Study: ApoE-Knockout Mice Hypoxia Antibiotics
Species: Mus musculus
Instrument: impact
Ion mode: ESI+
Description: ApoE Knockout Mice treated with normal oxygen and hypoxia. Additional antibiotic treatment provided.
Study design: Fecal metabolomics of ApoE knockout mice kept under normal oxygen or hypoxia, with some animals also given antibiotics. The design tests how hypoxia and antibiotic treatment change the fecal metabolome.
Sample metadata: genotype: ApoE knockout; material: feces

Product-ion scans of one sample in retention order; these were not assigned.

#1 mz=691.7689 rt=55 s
(435.2065, 27), (300.1168, 22), (292.1022, 31), (274.0914, 100), (256.0804, 14), (219.1332, 26), (217.1199, 18), (215.0529, 18), (214.0723, 17), (204.0857, 29), (201.1210, 14), (197.0443, 46), (186.0750, 30), (179.0345, 14), (168.0651, 17), (167.0324, 44), (126.0562, 23), (121.0282, 22)

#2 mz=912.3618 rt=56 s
(877.3920, 12), (876.3932, 25), (660.2834, 28), (642.2760, 20), (603.2974, 11), (293.1038, 8), (292.1032, 36), (275.0945, 17), (274.0909, 100), (256.0822, 13), (217.1206, 14), (214.0689, 7), (204.0855, 13), (197.0453, 17), (168.0658, 8), (167.0325, 18), (126.0560, 8), (121.0307, 12)

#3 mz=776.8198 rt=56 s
(605.3112, 32), (516.2634, 35), (417.2002, 17), (399.1909, 22), (292.1020, 42), (274.0920, 100), (256.0813, 19), (229.1158, 14), (215.0584, 16), (204.0874, 33), (197.0456, 19), (186.0762, 16), (182.0450, 15), (179.0342, 18), (168.0659, 16), (167.0342, 37), (138.0552, 15), (126.0546, 14)

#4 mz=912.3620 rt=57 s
(877.3948, 11), (876.3926, 26), (661.2878, 8), (660.2793, 27), (642.2736, 11), (603.2966, 12), (366.1336, 7), (292.1012, 25), (275.0949, 13), (274.0923, 100), (256.0796, 13), (217.1184, 11), (204.0876, 18), (197.0441, 19), (186.0769, 8), (179.0327, 9), (167.0342, 14), (121.0283, 9)

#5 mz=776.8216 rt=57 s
(606.3145, 13), (605.3105, 38), (516.2612, 29), (498.2580, 17), (399.1855, 17), (292.1011, 39), (275.0926, 16), (274.0920, 100), (256.0788, 14), (215.0533, 13), (204.0867, 17), (197.0423, 13), (186.0730, 14), (179.0339, 16), (168.0689, 14), (167.0330, 45), (138.0553, 14), (121.0296, 14)

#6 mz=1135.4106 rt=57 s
(857.3226, 8), (657.2335, 26), (528.1906, 10), (367.1443, 14), (366.1392, 60), (293.1038, 9), (292.1022, 38), (275.0951, 20), (274.0915, 100), (256.0815, 9), (215.0556, 10), (205.0901, 10), (204.0860, 83), (197.0459, 10), (186.0758, 25), (168.0656, 38), (138.0551, 25), (126.0552, 11)

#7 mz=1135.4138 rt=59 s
(874.3445, 11), (857.3163, 13), (658.2339, 12), (657.2353, 33), (528.1887, 18), (367.1407, 15), (366.1371, 68), (292.1009, 58), (275.0951, 15), (274.0919, 99), (256.0830, 14), (205.0890, 12), (204.0868, 100), (186.0748, 21), (168.0648, 50), (167.0344, 14), (138.0549, 44), (126.0539, 16)

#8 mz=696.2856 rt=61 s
(444.2477, 23), (292.1002, 45), (276.0961, 13), (275.0941, 20), (274.0917, 100), (256.0793, 22), (232.0827, 16), (215.1381, 46), (215.0540, 19), (214.0688, 15), (204.0862, 34), (197.0447, 32), (196.0609, 13), (186.0743, 22), (168.0639, 15), (167.0351, 33), (126.0543, 21), (121.0279, 13)

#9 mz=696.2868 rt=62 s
(444.2410, 12), (435.2059, 15), (292.1011, 35), (275.0935, 20), (274.0915, 100), (256.0828, 13), (234.1067, 12), (219.1340, 14), (215.1401, 32), (215.0554, 13), (204.0860, 35), (201.1250, 20), (197.0443, 20), (186.0755, 21), (179.0337, 20), (167.0338, 28), (138.0549, 14), (121.0287, 18)

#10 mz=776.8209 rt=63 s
(606.3145, 11), (605.3141, 25), (516.2649, 19), (498.2542, 12), (417.1966, 11), (399.1869, 16), (292.1013, 27), (275.0944, 13), (274.0917, 100), (256.0817, 9), (229.1178, 12), (204.0863, 18), (201.1234, 8), (197.0438, 22), (179.0333, 9), (167.0336, 26), (126.0551, 9), (121.0290, 15)

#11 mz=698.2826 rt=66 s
(448.2379, 25), (430.2225, 15), (292.0995, 20), (275.0971, 17), (274.0910, 100), (256.0818, 19), (234.1103, 36), (216.0955, 17), (204.0877, 44), (187.1460, 24), (186.0757, 33), (184.0603, 22), (179.0338, 16), (167.0340, 41), (144.0630, 15), (138.0535, 17), (126.0520, 18), (121.0262, 27)

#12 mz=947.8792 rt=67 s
(731.3236, 15), (695.2892, 8), (630.2739, 10), (603.2912, 7), (366.1393, 13), (292.1017, 42), (275.0930, 31), (274.0913, 100), (256.0825, 11), (217.1183, 8), (204.0858, 41), (197.0421, 19), (186.0731, 9), (179.0301, 10), (167.0331, 13), (154.0505, 10), (138.0538, 12), (126.0557, 15)

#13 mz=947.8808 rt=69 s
(731.3164, 26), (713.3193, 13), (603.2964, 16), (293.1013, 12), (292.1021, 53), (275.0943, 22), (274.0914, 100), (256.0813, 19), (232.0837, 13), (205.0882, 14), (204.0855, 67), (197.0436, 24), (186.0769, 17), (179.0365, 12), (168.0682, 17), (167.0339, 28), (138.0558, 19), (126.0549, 20)

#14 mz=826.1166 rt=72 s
(624.0344, 4), (623.0297, 16), (622.0283, 100), (205.0972, 12), (189.0731, 6), (188.0707, 44), (146.0606, 4), (138.0572, 5)

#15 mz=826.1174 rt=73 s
(623.0292, 14), (622.0274, 100), (540.0048, 7), (205.0977, 17), (204.0840, 4), (189.0734, 7), (188.0704, 63), (146.0613, 5)

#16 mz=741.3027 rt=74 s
(535.2787, 16), (534.2786, 35), (495.1855, 19), (417.1931, 18), (316.1495, 18), (306.1622, 20), (292.1005, 20), (275.0955, 30), (274.0906, 100), (256.0793, 22), (229.1193, 22), (204.0877, 34), (197.0411, 21), (186.0756, 26), (179.0326, 17), (167.0353, 32), (138.0537, 19), (100.0755, 17)

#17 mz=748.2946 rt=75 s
(506.2393, 27), (417.2026, 22), (334.1099, 25), (318.1255, 38), (316.1009, 49), (300.1183, 26), (292.1021, 25), (274.0903, 100), (256.0809, 27), (204.0846, 66), (197.0457, 46), (196.0602, 30), (179.0325, 32), (168.0671, 23), (167.0323, 21), (151.0402, 20), (126.0544, 42), (121.0295, 20)

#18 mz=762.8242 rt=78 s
(577.3159, 40), (461.2423, 10), (371.1902, 29), (361.1703, 13), (292.0975, 16), (275.0945, 14), (274.0903, 100), (256.0810, 19), (214.0699, 10), (205.0912, 13), (204.0858, 26), (197.0434, 35), (196.0600, 35), (189.0895, 11), (186.0752, 17), (168.0674, 14), (167.0352, 26), (126.0545, 17)

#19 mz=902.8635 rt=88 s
(792.3746, 23), (791.3764, 41), (588.3030, 23), (528.1938, 13), (458.1915, 14), (386.2054, 22), (368.1969, 13), (368.1277, 15), (366.1332, 21), (324.1381, 13), (205.0884, 18), (204.0863, 100), (203.1024, 39), (168.0637, 22), (163.0610, 27), (145.0498, 19), (138.0545, 34), (126.0550, 27)

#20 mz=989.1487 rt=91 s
(369.1321, 4), (368.1246, 21), (326.1357, 7), (325.1384, 18), (324.1360, 100), (308.1121, 9), (307.1112, 37), (279.1159, 12), (261.1055, 5), (209.0918, 7), (204.0872, 7), (191.0852, 12), (189.0687, 7), (175.0852, 13), (174.0585, 13), (160.0412, 8), (151.0866, 9), (106.0652, 5)

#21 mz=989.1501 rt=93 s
(369.1284, 7), (368.1268, 27), (326.1315, 6), (325.1388, 18), (324.1368, 100), (308.1133, 11), (307.1103, 37), (306.1265, 4), (279.1156, 10), (261.1049, 5), (209.0912, 7), (191.0856, 12), (189.0678, 6), (175.0866, 20), (174.0576, 14), (160.0426, 8), (151.0852, 10), (106.0651, 10)

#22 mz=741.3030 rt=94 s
(535.2779, 10), (534.2751, 46), (399.1854, 10), (316.1508, 10), (306.1652, 19), (292.1017, 33), (275.0947, 15), (274.0913, 100), (256.0807, 16), (229.1179, 19), (204.0859, 22), (197.0445, 22), (196.0595, 11), (189.0871, 18), (186.0750, 13), (179.0335, 11), (167.0335, 25), (121.0281, 11)

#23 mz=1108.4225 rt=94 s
(737.3515, 9), (657.2355, 15), (535.2750, 12), (534.2767, 52), (495.1803, 19), (369.1312, 18), (368.1264, 65), (366.1395, 10), (325.1404, 17), (324.1374, 100), (307.1089, 33), (306.1634, 9), (292.1025, 17), (274.0898, 27), (229.1219, 10), (204.0855, 27), (186.0760, 9), (126.0539, 10)

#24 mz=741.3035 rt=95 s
(535.2775, 12), (534.2762, 38), (417.1985, 12), (399.1854, 11), (306.1653, 19), (292.1021, 28), (275.0953, 14), (274.0910, 100), (256.0795, 16), (229.1172, 19), (204.0868, 23), (197.0447, 32), (189.0872, 16), (186.0767, 18), (179.0345, 13), (167.0340, 28), (126.0552, 12), (121.0280, 20)

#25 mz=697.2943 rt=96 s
(449.2055, 18), (446.2557, 20), (366.1376, 16), (316.1322, 16), (292.1036, 33), (275.0959, 16), (274.0917, 100), (256.0806, 20), (228.1332, 19), (219.1348, 22), (204.0866, 28), (197.0451, 42), (186.0764, 22), (179.0333, 26), (167.0332, 43), (138.0547, 15), (126.0530, 20), (121.0272, 28)

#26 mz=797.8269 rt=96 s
(605.3130, 23), (516.2631, 22), (498.2574, 11), (417.1972, 11), (399.1858, 18), (334.1127, 14), (316.1020, 35), (292.1013, 19), (274.0908, 100), (256.0795, 12), (229.1173, 10), (204.0856, 19), (197.0446, 15), (196.0596, 14), (179.0327, 24), (167.0335, 16), (138.0547, 11), (121.0291, 11)

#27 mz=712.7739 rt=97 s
(435.2063, 30), (417.1944, 19), (334.1108, 32), (316.1013, 59), (292.1021, 32), (275.0932, 20), (274.0925, 100), (256.0800, 24), (219.1334, 32), (204.0864, 42), (197.0450, 36), (196.0606, 19), (186.0765, 34), (179.0330, 50), (167.0333, 34), (151.0377, 19), (126.0546, 31), (121.0282, 25)

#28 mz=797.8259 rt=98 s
(605.3089, 25), (498.2529, 20), (417.1946, 14), (399.1843, 19), (316.1000, 36), (292.1010, 27), (275.0973, 15), (274.0898, 100), (256.0795, 16), (204.0877, 21), (197.0418, 13), (196.0600, 20), (186.0752, 31), (179.0338, 43), (168.0640, 17), (167.0345, 22), (126.0529, 18), (121.0294, 23)

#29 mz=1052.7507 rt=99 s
(657.2385, 9), (495.1798, 11), (366.1400, 12), (324.1372, 10), (292.1016, 43), (275.0947, 15), (274.0907, 100), (256.0825, 13), (215.0547, 13), (204.0858, 37), (197.0447, 13), (186.0754, 25), (179.0350, 9), (168.0647, 10), (167.0337, 20), (144.0676, 8), (138.0545, 8), (126.0553, 15)

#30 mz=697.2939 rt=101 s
(449.2043, 10), (446.2600, 11), (316.1328, 20), (292.1009, 26), (275.0936, 11), (274.0915, 100), (256.0802, 14), (247.1093, 13), (228.1333, 12), (219.1324, 10), (214.0708, 11), (204.0862, 19), (197.0447, 32), (186.0752, 13), (179.0337, 12), (167.0340, 27), (126.0551, 14), (121.0284, 21)

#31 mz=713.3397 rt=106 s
(657.3643, 13), (656.3603, 46), (559.3067, 14), (308.1972, 17), (292.1011, 24), (275.0944, 14), (274.0919, 100), (256.0814, 13), (211.1438, 26), (204.0865, 37), (197.0446, 25), (186.0758, 34), (183.1485, 13), (167.0334, 32), (144.0651, 17), (138.0547, 14), (126.0545, 29), (121.0279, 16)

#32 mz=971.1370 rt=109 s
(623.0317, 14), (622.0286, 100), (351.1182, 5), (350.1159, 32), (333.0894, 3), (211.0711, 3), (193.0517, 4), (192.0476, 20), (191.0798, 4), (174.0548, 17), (160.0427, 15), (106.0651, 24)

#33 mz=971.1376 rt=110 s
(623.0306, 14), (622.0278, 100), (366.1383, 4), (351.1203, 5), (350.1165, 32), (333.0863, 3), (305.0947, 4), (292.1021, 3), (274.0919, 6), (211.0701, 5), (204.0863, 6), (193.0511, 4), (192.0473, 21), (174.0541, 14), (160.0427, 15), (138.0547, 4), (106.0649, 26)

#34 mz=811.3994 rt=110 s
(752.4359, 12), (751.4354, 32), (308.1962, 10), (292.1019, 26), (275.0947, 13), (274.0912, 100), (256.0810, 12), (215.1380, 23), (211.1440, 12), (204.0865, 61), (197.0449, 24), (186.0760, 33), (179.0335, 10), (168.0652, 15), (167.0335, 20), (144.0658, 18), (138.0546, 15), (126.0550, 32)

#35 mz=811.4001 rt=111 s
(752.4363, 12), (751.4324, 26), (292.1012, 22), (275.0963, 11), (274.0915, 100), (256.0803, 12), (215.1379, 25), (211.1437, 10), (204.0867, 54), (197.0439, 20), (186.0761, 37), (183.1491, 9), (179.0333, 10), (167.0337, 22), (144.0656, 16), (138.0550, 17), (126.0549, 32), (121.0278, 13)

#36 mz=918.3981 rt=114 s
(888.4644, 19), (546.2922, 13), (545.2924, 32), (366.1371, 13), (344.1836, 10), (314.1729, 10), (292.1031, 29), (275.0964, 16), (274.0913, 100), (256.0842, 15), (204.0846, 26), (197.0451, 10), (191.0806, 11), (186.0763, 15), (179.0316, 10), (167.0339, 16), (138.0547, 15), (126.0537, 10)

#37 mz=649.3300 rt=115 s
(649.3270, 9), (333.0893, 10), (319.1404, 8), (314.1696, 17), (282.1474, 6), (278.1133, 10), (271.1382, 7), (256.1605, 6), (217.1183, 6), (214.1252, 18), (213.1229, 100), (191.0789, 18), (185.0898, 8), (161.0468, 6), (160.0424, 19), (157.0952, 7), (120.0800, 11), (116.0714, 8)

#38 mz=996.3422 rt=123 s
(520.2711, 11), (516.3029, 18), (499.2928, 11), (498.2859, 17), (481.2767, 12), (480.2755, 30), (478.2664, 26), (464.2692, 10), (463.2687, 33), (462.2675, 100), (350.1172, 13), (338.2533, 11), (337.2535, 14), (274.0934, 8), (229.1585, 8), (160.0433, 42), (126.0558, 11), (126.0209, 11)

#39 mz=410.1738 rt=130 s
(259.0711, 21), (235.1465, 13), (234.1484, 28), (218.1169, 30), (213.0645, 27), (201.0655, 40), (192.0654, 11), (189.0665, 12), (178.0560, 12), (177.0536, 100), (173.0688, 17), (164.0721, 25), (160.0435, 16), (149.0596, 16), (147.0440, 31), (146.0579, 11), (145.0275, 29), (106.0637, 26)

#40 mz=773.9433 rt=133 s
(516.2961, 3), (499.2889, 4), (498.2865, 13), (482.2803, 3), (481.2786, 10), (480.2758, 33), (464.2664, 9), (463.2697, 30), (462.2668, 100), (338.2551, 7), (337.2516, 31), (319.2405, 8), (227.1434, 5), (208.0636, 4), (126.0219, 7)

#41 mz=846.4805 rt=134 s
(516.3000, 4), (499.2897, 3), (498.2877, 10), (481.2785, 7), (480.2759, 24), (464.2670, 9), (463.2694, 32), (462.2661, 100), (338.2570, 6), (337.2518, 26), (332.1916, 3), (331.1900, 6), (319.2413, 4), (313.1779, 4), (267.1738, 10), (227.1439, 4), (208.0629, 4), (126.0214, 5)

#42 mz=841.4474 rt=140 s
(655.3441, 16), (596.3040, 14), (491.2880, 13), (378.2010, 50), (374.2060, 23), (361.1945, 35), (360.1906, 100), (266.1215, 13), (265.1162, 51), (261.1222, 24), (248.1108, 13), (247.1069, 73), (237.1223, 30), (233.1279, 14), (230.0813, 13), (215.1388, 14), (192.1025, 17), (136.0753, 36)

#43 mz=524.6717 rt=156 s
(336.1355, 6), (334.0891, 6), (333.0885, 31), (287.0856, 6), (259.0698, 26), (241.0611, 5), (218.0255, 5), (217.0634, 8), (213.0657, 11), (201.0656, 25), (191.0821, 12), (173.0699, 16), (163.0841, 9), (161.0455, 7), (160.0426, 100), (146.0596, 6), (114.0374, 33), (106.0647, 27)

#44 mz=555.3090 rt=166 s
(555.3055, 100), (383.3255, 24), (335.2155, 25), (333.2015, 28), (274.1093, 50), (231.1768, 23), (199.1493, 29), (191.1783, 24), (189.1628, 21), (161.1355, 24), (159.1165, 26), (149.1303, 24), (147.1151, 28), (144.1007, 48), (135.1182, 21), (130.0498, 44), (91.0536, 27), (85.0282, 25)

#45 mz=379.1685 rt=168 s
(284.0622, 3), (281.2466, 3), (269.9280, 3), (250.1263, 7), (217.1446, 10), (203.1248, 14), (202.1223, 100), (188.1066, 14), (175.0881, 3), (174.0888, 11), (165.0197, 6), (154.9415, 3), (128.0519, 4)

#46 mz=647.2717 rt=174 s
(647.2738, 19), (443.1737, 27), (441.1667, 18), (397.1706, 18), (315.1742, 21), (313.1636, 19), (313.1147, 19), (301.1142, 18), (300.1396, 19), (299.1385, 100), (283.1440, 16), (275.1682, 15), (257.1880, 18), (190.0845, 15), (187.1063, 15), (187.0798, 14), (179.1092, 19), (161.1322, 15)

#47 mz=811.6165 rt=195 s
(496.3288, 5), (495.3272, 30), (494.3228, 100), (477.3103, 3), (476.3120, 10), (258.1104, 4), (185.0773, 6), (184.0732, 87), (105.1083, 3), (104.1066, 23)

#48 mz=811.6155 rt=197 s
(636.2021, 8), (575.2606, 8), (504.2971, 10), (495.3274, 12), (494.3218, 27), (484.3474, 8), (483.3297, 9), (482.3280, 19), (357.2165, 8), (355.2583, 9), (289.1832, 11), (251.1783, 9), (225.0981, 9), (185.0776, 9), (184.0728, 100), (146.9838, 9), (124.9924, 8), (104.1076, 55)

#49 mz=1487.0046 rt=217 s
(1013.6575, 5), (994.6773, 3), (993.6851, 8), (992.6718, 24), (991.6743, 33), (991.0953, 3), (600.4413, 4), (599.4352, 6), (518.3200, 13), (518.2714, 3), (498.3455, 5), (497.3439, 30), (496.3395, 100), (479.3324, 4), (478.3321, 4), (184.0732, 16), (104.1072, 21)

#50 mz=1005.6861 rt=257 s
(546.3514, 12), (546.2831, 3), (526.3759, 4), (525.3733, 29), (524.3698, 100), (507.3635, 4), (506.3605, 5), (487.2788, 8), (185.0743, 6), (184.0732, 29), (104.1069, 18)

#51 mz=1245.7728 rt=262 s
(922.9968, 5), (556.5369, 10), (546.3566, 18), (538.5206, 9), (487.2842, 6), (368.1511, 5), (367.1414, 29), (367.1028, 8), (366.1378, 98), (205.0884, 11), (204.0866, 100), (186.0755, 50), (184.0750, 10), (144.0694, 8), (144.0379, 6), (141.0967, 6), (126.0547, 7), (104.1077, 13)

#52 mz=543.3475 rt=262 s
(541.3344, 5), (506.3625, 5), (488.2779, 13), (487.2788, 100), (443.2645, 11), (369.3375, 6), (342.3146, 5), (341.3031, 39), (265.0847, 5), (247.2047, 5), (184.0732, 6), (177.1111, 8), (164.9953, 7), (146.9815, 31), (133.0838, 5), (104.1063, 48), (86.0939, 4), (84.0460, 5)

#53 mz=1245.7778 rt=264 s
(928.2982, 3), (556.5275, 8), (539.5269, 4), (536.2745, 3), (368.1460, 7), (367.1398, 16), (366.1362, 85), (205.0864, 11), (204.0856, 100), (204.0205, 3), (187.0802, 7), (186.0773, 36), (168.0649, 4), (144.0659, 6), (140.0680, 3), (126.0545, 10)

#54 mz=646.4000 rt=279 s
(646.3984, 9), (627.3882, 3), (471.3686, 8), (470.3673, 32), (469.3641, 100), (468.3567, 3), (200.0249, 3), (199.0213, 12), (165.0924, 5)

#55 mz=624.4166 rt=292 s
(622.0287, 100), (558.0161, 5), (540.0042, 12), (477.9906, 6), (475.9934, 4), (455.9868, 4), (413.9759, 3), (393.9703, 4), (165.0905, 12)

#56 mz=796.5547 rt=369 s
(741.4315, 7), (739.4692, 9), (738.4688, 11), (737.4718, 38), (735.4978, 7), (724.5068, 7), (617.4590, 11), (615.4897, 10), (614.4808, 28), (613.4795, 38), (591.5145, 7), (577.5307, 6), (185.0791, 7), (184.0730, 100), (184.0392, 7), (146.9816, 41), (97.0999, 6), (86.0945, 6)

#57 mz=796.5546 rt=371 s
(796.5491, 8), (794.5678, 8), (739.5009, 8), (738.5661, 11), (738.4874, 9), (737.5494, 8), (737.4738, 16), (617.4461, 7), (614.4810, 9), (613.4819, 20), (599.5052, 6), (591.5372, 8), (488.0007, 6), (266.2534, 6), (184.0729, 100), (146.9814, 34), (93.0624, 7), (86.0989, 25)

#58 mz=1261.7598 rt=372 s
(783.5770, 5), (573.5225, 6), (572.5217, 10), (554.5046, 6), (368.1132, 5), (367.1407, 29), (366.1387, 100), (205.0885, 15), (204.0869, 100), (204.0549, 6), (187.0821, 7), (186.0766, 35), (184.0726, 8), (169.0713, 5), (168.0642, 6), (144.0626, 9), (138.0562, 6), (126.0576, 9)

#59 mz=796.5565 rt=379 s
(782.5648, 6), (749.5025, 7), (738.5635, 6), (737.5509, 5), (737.4745, 18), (735.5039, 8), (615.5369, 5), (614.4915, 6), (613.4857, 11), (611.4968, 7), (593.5739, 5), (591.5376, 5), (467.2610, 6), (186.0749, 7), (185.0740, 15), (184.0735, 100), (164.9936, 9), (146.9827, 17)

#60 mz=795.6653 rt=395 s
(411.3352, 4), (410.3293, 21), (409.3286, 100), (184.0720, 30), (146.9800, 4), (124.9984, 4)
